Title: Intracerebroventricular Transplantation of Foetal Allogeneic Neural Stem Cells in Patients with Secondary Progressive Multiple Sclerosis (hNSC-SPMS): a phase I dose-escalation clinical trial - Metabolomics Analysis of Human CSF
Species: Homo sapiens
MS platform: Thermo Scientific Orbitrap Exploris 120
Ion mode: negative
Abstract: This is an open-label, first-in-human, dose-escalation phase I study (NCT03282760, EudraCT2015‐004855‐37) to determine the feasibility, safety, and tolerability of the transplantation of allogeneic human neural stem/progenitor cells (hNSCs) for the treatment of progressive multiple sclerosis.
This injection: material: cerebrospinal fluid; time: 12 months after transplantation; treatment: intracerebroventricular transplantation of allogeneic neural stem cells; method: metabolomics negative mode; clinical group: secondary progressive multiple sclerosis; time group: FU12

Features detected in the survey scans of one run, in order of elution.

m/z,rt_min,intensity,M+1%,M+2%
884.112,2.96,1.5e5,80,-
656.123,2.96,1.5e5,-,-
523.062,2.96,1.4e5,-,-
747.136,2.96,1.4e5,-,-
840.159,2.96,1.1e5,-,-
502.087,2.96,1.0e5,-,-
655.068,2.96,9.0e4,50,-
505.052,2.96,8.4e4,-,-
645.130,2.96,8.0e4,-,-
816.137,2.96,7.5e4,-,-
372.294,2.96,7.5e4,-,-
313.165,2.96,6.2e4,-,-
375.025,2.96,6.1e4,-,-
599.079,2.96,6.0e4,-,-
511.108,2.96,8.7e5,35,58
535.153,2.96,5.2e5,32,18
127.001,2.96,2.5e5,-,-
116.972,2.96,1.9e5,-,-
538.128,2.96,1.3e5,-,-
160.937,2.96,9.2e4,-,-
115.040,2.96,9.1e4,-,-
94.925,2.96,8.4e4,-,-
366.222,2.96,8.3e4,-,-
839.162,2.96,1.3e5,-,-
138.860,2.96,7.2e4,-,-
92.928,2.97,1.2e5,-,-
689.112,2.97,7.0e4,-,-
773.204,2.98,9.5e4,-,-
201.906,2.98,8.0e4,-,-
291.200,2.98,7.7e4,-,-
299.026,2.98,6.3e5,-,-
374.044,2.98,4.7e5,-,-
375.042,2.98,3.0e5,28,-
953.123,2.98,2.1e5,90,91
519.104,2.98,1.1e5,-,-
448.064,2.98,1.0e5,-,-
132.900,2.98,9.3e4,-,-
349.055,2.98,8.6e4,-,-
709.073,2.98,8.1e4,-,-
774.205,2.98,8.0e4,-,-
143.991,2.98,6.7e4,-,-
74.991,2.98,6.5e4,-,-
721.128,2.99,1.1e6,48,65
371.066,2.99,1.1e6,25,20
367.262,2.99,9.4e5,-,-
445.085,2.99,4.8e5,27,20
748.146,2.99,4.6e5,43,37
801.108,2.99,4.1e5,-,-
802.109,2.99,3.7e5,-,-
241.039,2.99,2.0e5,-,-
315.058,2.99,1.9e5,-,-
598.131,2.99,1.8e5,41,48
707.077,2.99,1.6e5,-,-
401.291,2.99,1.5e5,-,-
654.144,2.99,1.2e5,-,-
115.004,2.99,1.1e5,-,-
431.069,2.99,1.1e5,-,-
301.023,2.99,1.0e5,-,-
387.097,2.99,1.0e5,-,-
463.096,2.99,9.9e4,-,-
751.164,2.99,8.7e4,-,-
449.061,2.99,8.7e4,-,-
507.085,2.99,8.2e4,-,-
160.937,2.99,7.9e4,-,-
167.020,2.99,7.9e4,-,-
797.164,2.99,7.1e4,-,-
281.249,2.99,6.7e4,-,-
391.262,2.99,3.6e5,23,-
298.051,2.99,7.8e4,-,-
390.076,2.99,6.6e4,-,-
209.013,3.00,3.0e5,-,-
726.178,3.00,2.0e5,59,43
870.164,3.00,6.9e4,-,-
765.176,3.00,6.6e4,-,-
224.804,3.00,6.5e4,-,-
415.307,3.00,1.1e6,24,-
597.117,3.00,4.9e5,39,-
267.233,3.00,4.6e5,22,-
655.142,3.00,6.1e4,-,-
749.166,3.00,5.7e5,48,-
653.143,3.00,1.8e5,-,-
393.259,3.00,1.2e5,-,-
126.936,3.00,1.0e5,-,-
160.943,3.00,7.1e4,-,-
809.163,3.00,6.4e4,-,-
423.074,3.01,2.2e5,-,-
135.043,3.01,7.0e4,-,-
795.147,3.01,6.7e4,-,-
71.014,3.01,6.2e4,-,-
126.905,3.01,6.2e5,-,-
875.144,3.01,7.2e4,-,-
403.306,3.02,5.9e5,26,-
379.262,3.02,2.4e5,-,-
357.014,3.02,8.8e4,-,-
381.259,3.02,6.7e4,-,-
862.089,3.02,6.5e4,-,-
857.093,3.02,4.4e5,74,80
746.119,3.02,8.4e4,-,-
127.897,3.02,8.2e4,-,-
885.113,3.02,7.8e4,-,-
709.074,3.03,7.3e4,-,-
601.059,3.03,1.3e5,-,-
599.060,3.04,2.6e5,-,-
93.021,3.04,2.0e5,-,-
701.164,3.04,1.7e5,-,-
256.846,3.04,1.6e5,-,-
248.582,3.04,1.6e5,-,-
437.025,3.04,1.6e5,-,-
726.126,3.04,1.4e5,-,-
733.135,3.04,1.2e5,-,-
117.933,3.04,9.0e4,-,-
147.019,3.04,8.4e4,-,-
657.138,3.05,1.4e6,54,33
509.065,3.05,8.3e5,36,21
539.093,3.05,4.0e5,33,-
304.964,3.05,2.8e5,-,-
727.074,3.05,2.4e5,55,-
579.041,3.05,1.3e5,-,-
467.054,3.05,1.2e5,-,-
699.149,3.05,6.8e4,-,-
723.108,3.05,1.4e6,54,81
603.086,3.05,5.7e5,30,31
567.088,3.05,4.9e5,40,24
733.064,3.05,4.9e5,36,-
727.104,3.05,3.2e5,-,-
616.127,3.05,2.4e5,-,-
747.116,3.05,1.5e5,-,-
732.134,3.05,1.5e5,-,-
600.061,3.05,1.3e5,-,-
886.110,3.05,1.2e5,-,-
884.112,3.05,1.1e5,-,-
599.115,3.05,7.0e4,-,-
171.139,3.05,6.0e4,-,-
792.143,3.05,2.5e5,58,-
655.069,3.05,1.6e5,-,-
94.981,3.05,1.5e5,-,-
752.124,3.05,1.3e5,-,-
872.145,3.05,9.4e4,-,-
113.989,3.05,7.5e4,-,-
315.058,3.06,8.0e4,-,-
224.803,3.06,7.3e4,-,-
312.099,3.06,6.3e4,-,-
661.125,3.06,2.5e5,-,-
663.122,3.06,1.4e5,-,-
341.270,3.06,1.1e5,-,-
160.937,3.06,9.5e4,-,-
242.060,3.06,8.8e4,-,-
825.141,3.06,7.1e4,-,-
266.151,3.06,6.9e4,-,-
885.112,3.06,6.9e4,-,-
424.074,3.06,6.4e4,-,-
806.135,3.07,1.2e6,51,49
811.142,3.07,1.2e6,68,79
789.145,3.07,1.0e6,71,47
65.015,3.07,5.1e5,-,-
838.161,3.07,2.8e5,-,-
881.083,3.07,2.5e5,64,65
708.077,3.07,2.4e5,-,-
535.153,3.07,1.7e5,-,-
298.046,3.07,1.4e5,-,-
919.059,3.07,1.3e5,71,40
917.060,3.07,1.1e5,-,-
918.061,3.07,1.1e5,-,-
893.101,3.07,1.1e5,84,-
786.145,3.07,9.2e4,74,-
78.919,3.07,5.0e5,-,-
707.077,3.07,3.2e5,-,-
839.161,3.07,2.7e5,58,30
709.074,3.07,2.7e5,53,29
822.166,3.07,1.5e5,-,-
425.071,3.07,1.2e5,-,-
135.043,3.07,9.6e4,-,-
535.403,3.07,8.5e4,-,-
669.121,3.08,1.1e6,59,35
795.147,3.08,5.6e5,62,67
726.106,3.08,4.8e5,-,-
750.127,3.08,3.4e5,54,-
653.088,3.08,1.3e5,-,-
805.067,3.08,1.2e5,-,-
201.957,3.08,9.6e4,-,-
160.937,3.08,9.4e4,-,-
871.165,3.08,9.1e4,-,-
872.165,3.08,8.2e4,-,-
465.144,3.08,7.3e4,-,-
80.002,3.08,6.9e4,-,-
741.160,3.08,6.1e4,-,-
341.196,3.08,6.1e4,-,-
579.070,3.08,3.9e5,42,30
431.033,3.08,1.6e5,-,-
759.171,3.08,1.5e5,77,61
728.103,3.08,1.4e5,-,-
845.610,3.08,1.1e5,-,-
465.307,3.08,9.4e4,-,-
526.109,3.08,6.4e4,-,-
391.315,3.09,5.8e5,-,-
534.409,3.09,5.6e5,-,-
315.075,3.09,5.5e5,-,-
522.137,3.09,3.6e5,-,-
523.133,3.09,2.3e5,27,-
593.373,3.09,2.2e5,-,-
447.064,3.09,1.7e5,27,-
180.034,3.09,1.5e5,-,-
253.217,3.09,1.5e5,-,-
159.942,3.09,1.0e5,-,-
870.166,3.09,9.6e4,-,-
316.075,3.09,9.0e4,-,-
534.354,3.09,8.6e4,-,-
279.164,3.09,8.5e4,-,-
823.166,3.09,8.2e4,-,-
703.118,3.09,8.2e4,-,-
119.933,3.09,7.3e4,-,-
868.187,3.09,7.0e4,-,-
702.597,3.09,6.7e4,-,-
155.002,3.09,5.5e5,-,-
255.088,3.09,7.0e4,-,-
172.958,3.09,7.0e4,-,-
523.062,3.09,1.9e5,45,-
445.139,3.10,4.2e5,27,20
473.385,3.10,1.8e5,-,-
449.294,3.10,1.1e5,-,-
869.165,3.10,1.1e5,-,-
141.017,3.10,1.3e6,-,-
857.093,3.10,1.2e6,67,98
822.117,3.10,4.9e5,76,35
745.118,3.10,2.0e5,69,33
701.594,3.10,1.6e5,-,-
505.052,3.10,1.3e5,-,-
781.094,3.10,1.1e5,66,84
118.970,3.10,1.0e5,-,-
939.052,3.10,7.2e4,-,-
329.288,3.10,6.7e4,-,-
941.051,3.10,6.6e4,-,-
242.176,3.10,6.6e4,-,-
731.067,3.11,1.3e6,63,49
821.117,3.11,5.5e5,-,-
884.112,3.11,2.3e5,60,60
121.030,3.11,8.2e4,-,-
127.897,3.11,6.7e4,-,-
385.118,3.11,4.8e5,22,23
163.040,3.11,7.2e4,-,-
463.096,3.11,7.2e4,-,-
421.095,3.11,6.4e4,-,-
224.028,3.12,7.7e5,6,8
241.039,3.12,1.5e5,-,-
505.106,3.12,1.4e5,37,-
301.023,3.12,1.1e5,-,-
481.062,3.12,1.1e5,-,-
379.262,3.12,1.3e6,22,30
445.085,3.12,1.3e6,28,20
299.026,3.12,7.3e5,-,-
300.026,3.12,1.4e5,-,-
441.263,3.12,1.1e5,-,-
377.290,3.12,7.5e4,-,-
198.932,3.12,6.9e4,-,-
491.359,3.13,3.0e5,28,-
467.315,3.13,1.8e5,39,40
465.073,3.13,1.0e5,-,-
474.388,3.13,6.5e4,-,-
614.125,3.13,6.3e5,51,31
551.130,3.13,5.8e5,39,24
591.100,3.13,3.1e5,42,-
389.040,3.13,2.3e5,-,-
521.101,3.13,2.2e5,-,-
519.104,3.13,2.1e5,-,-
799.069,3.13,1.0e5,-,-
599.526,3.13,1.0e5,-,-
349.055,3.13,9.8e4,-,-
767.043,3.13,8.2e4,-,-
801.067,3.13,7.2e4,-,-
215.033,3.13,6.1e4,-,-
68.996,3.14,3.6e5,-,-
873.142,3.14,1.1e5,52,-
222.125,3.14,6.8e4,-,-
687.578,3.14,6.2e4,-,-
658.097,3.14,2.4e5,45,24
277.051,3.14,2.4e5,-,-
871.143,3.14,1.1e5,-,-
313.164,3.14,7.8e4,-,-
158.871,3.14,7.1e4,-,-
631.078,3.14,9.3e5,46,58
595.102,3.14,8.7e5,48,34
366.269,3.14,7.8e5,-,-
337.236,3.14,7.4e5,18,-
511.359,3.14,6.9e5,-,-
275.054,3.14,6.6e5,-,-
533.455,3.14,4.9e5,29,-
495.318,3.14,4.4e5,23,-
561.438,3.14,1.7e5,54,-
323.220,3.14,1.4e5,-,-
395.151,3.14,1.2e5,-,-
421.148,3.14,1.0e5,-,-
723.126,3.14,1.0e5,-,-
613.560,3.14,9.3e4,56,-
721.128,3.14,8.8e4,-,-
276.054,3.14,8.8e4,-,-
807.603,3.14,8.2e4,-,-
179.035,3.14,7.1e4,-,-
867.187,3.14,6.4e4,-,-
187.098,3.14,6.3e4,-,-
729.625,3.15,7.0e5,45,15
417.341,3.15,6.9e5,23,-
511.473,3.15,6.9e5,43,-
313.192,3.15,2.8e5,25,34
343.171,3.15,2.4e5,-,-
167.837,3.15,2.2e5,-,-
301.238,3.15,1.9e5,-,-
169.834,3.15,1.5e5,-,-
137.892,3.15,1.3e5,-,-
291.210,3.15,1.2e5,-,-
717.356,3.15,1.1e5,72,-
485.271,3.15,9.6e4,-,-
342.178,3.15,8.2e4,-,-
171.832,3.15,8.2e4,-,-
153.869,3.15,7.5e4,-,-
502.087,3.15,6.9e4,-,-
791.375,3.15,1.6e5,65,39
158.912,3.15,6.2e4,-,-
927.340,3.16,3.7e5,69,47
882.084,3.16,1.1e5,62,-
881.083,3.16,1.1e5,-,-
917.060,3.16,8.3e4,52,-
533.184,3.16,7.2e4,-,-
731.121,3.16,1.2e6,58,37
734.096,3.16,1.2e6,53,39
789.036,3.16,6.4e5,67,48
717.105,3.16,3.7e5,47,29
311.296,3.16,2.8e5,24,-
581.140,3.16,2.7e5,-,-
598.153,3.16,1.0e5,-,-
389.077,3.16,7.4e4,-,-
392.309,3.17,1.8e5,-,-
241.217,3.17,9.0e4,-,-
221.121,3.18,6.4e5,-,-
103.040,3.18,1.1e5,-,-
157.123,3.18,8.8e4,-,-
535.403,3.18,8.5e4,-,-
583.138,3.18,7.0e4,-,-
595.156,3.18,9.5e5,47,31
445.085,3.18,8.3e5,32,19
598.131,3.18,3.2e5,50,31
582.141,3.18,1.0e5,-,-
525.112,3.18,9.1e4,-,-
130.957,3.18,8.2e4,-,-
365.218,3.19,6.7e5,-,-
929.133,3.19,6.1e5,92,105
376.297,3.19,4.6e5,-,-
371.066,3.19,3.2e5,22,-
519.391,3.19,2.1e5,39,-
956.151,3.19,1.6e5,90,79
306.201,3.19,8.7e4,-,-
902.522,3.19,7.5e4,-,-
474.388,3.19,6.0e4,-,-
893.156,3.19,7.5e5,78,68
341.174,3.19,5.0e5,-,-
159.939,3.19,4.5e5,-,-
78.919,3.19,4.5e5,-,-
745.118,3.19,3.8e5,-,-
611.544,3.19,3.6e5,47,-
595.102,3.19,3.2e5,-,-
781.095,3.19,3.2e5,68,72
746.119,3.19,3.0e5,65,29
596.102,3.19,2.2e5,52,-
377.236,3.19,2.0e5,-,-
536.381,3.19,2.0e5,-,-
161.914,3.19,1.8e5,-,-
803.160,3.19,1.7e5,-,-
363.252,3.19,1.5e5,-,-
655.069,3.19,1.4e5,52,-
425.185,3.19,1.3e5,-,-
785.091,3.19,1.1e5,-,-
372.294,3.19,9.2e4,-,-
214.859,3.19,9.0e4,-,-
142.020,3.19,9.0e4,-,-
201.906,3.19,8.9e4,-,-
138.860,3.19,8.9e4,-,-
808.114,3.19,8.7e4,-,-
809.114,3.19,8.5e4,-,-
517.152,3.19,8.4e4,-,-
594.376,3.19,8.0e4,-,-
241.039,3.19,7.5e4,-,-
647.127,3.19,7.4e4,-,-
149.061,3.19,7.1e4,-,-
959.150,3.19,6.8e4,-,-
658.098,3.20,1.4e5,53,-
755.641,3.20,8.7e4,47,-
614.358,3.20,8.1e4,-,-
237.099,3.20,7.1e4,-,-
535.413,3.20,9.8e4,-,-
171.103,3.20,7.3e4,-,-
817.158,3.20,6.9e4,77,-
806.134,3.20,6.6e4,-,-
844.607,3.21,1.7e5,50,-
163.040,3.21,7.6e4,-,-
377.299,3.21,6.3e4,-,-
631.078,3.21,8.9e5,55,67
655.123,3.21,6.6e5,49,33
216.854,3.21,6.1e5,-,-
126.905,3.21,5.9e5,-,-
305.197,3.21,4.8e5,-,-
500.090,3.21,3.2e5,-,-
